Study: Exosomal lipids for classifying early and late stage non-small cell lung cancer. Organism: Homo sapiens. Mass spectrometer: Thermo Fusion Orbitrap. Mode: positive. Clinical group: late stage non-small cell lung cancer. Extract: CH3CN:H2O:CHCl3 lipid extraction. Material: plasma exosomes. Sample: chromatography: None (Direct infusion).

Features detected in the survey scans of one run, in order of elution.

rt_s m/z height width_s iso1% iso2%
501 682.671 4.3e4 22 - -
506 587.420 6.6e4 27 - -
506 564.447 6.5e4 27 - -
506 505.425 5.9e4 75 - -
506 328.248 5.7e4 48 - -
506 584.462 5.7e4 75 - -
506 311.222 5.4e4 27 - -
506 263.201 5.0e4 43 - -
506 474.402 4.9e4 43 - -
512 239.091 6.1e4 65 - -
512 349.178 5.4e4 70 - -
512 241.107 4.9e4 70 - -
517 476.395 6.6e4 54 - -
517 353.209 5.9e4 108 - -
517 223.169 5.0e4 86 - -
517 432.368 4.7e4 22 - -
517 312.326 4.3e4 27 - -
523 542.927 5.9e4 59 - -
528 600.394 5.3e4 48 - -
528 250.188 4.1e4 38 - -
528 894.703 3.8e4 27 - -
533 180.138 4.7e4 81 - -
533 676.864 4.5e4 48 - -
539 244.154 4.1e4 65 - -
544 392.288 4.5e4 92 - -
544 393.298 4.1e4 75 - -
549 696.847 4.7e4 38 - -
549 422.882 4.2e4 38 - -
549 325.201 4.2e4 43 - -
549 605.585 4.0e4 54 - -
549 465.218 3.8e4 43 - -
555 436.870 5.2e4 43 - -
555 257.247 4.4e4 59 - -
566 879.820 4.7e4 65 - -
566 289.177 3.3e4 32 - -
571 1590.070 4.0e4 32 - -
571 616.439 3.9e4 48 - -
571 290.296 3.4e4 38 - -
576 904.745 4.4e4 75 - -
576 760.218 4.3e4 81 - -
576 310.238 3.5e4 43 - -
582 423.275 5.8e4 43 - -
582 204.084 3.9e4 59 - -
582 234.134 3.6e4 70 - -
587 515.891 5.4e4 38 - -
593 852.793 4.2e4 65 - -
593 287.222 3.8e4 81 - -
598 732.547 4.7e4 48 - -
614 465.218 3.6e4 32 - -
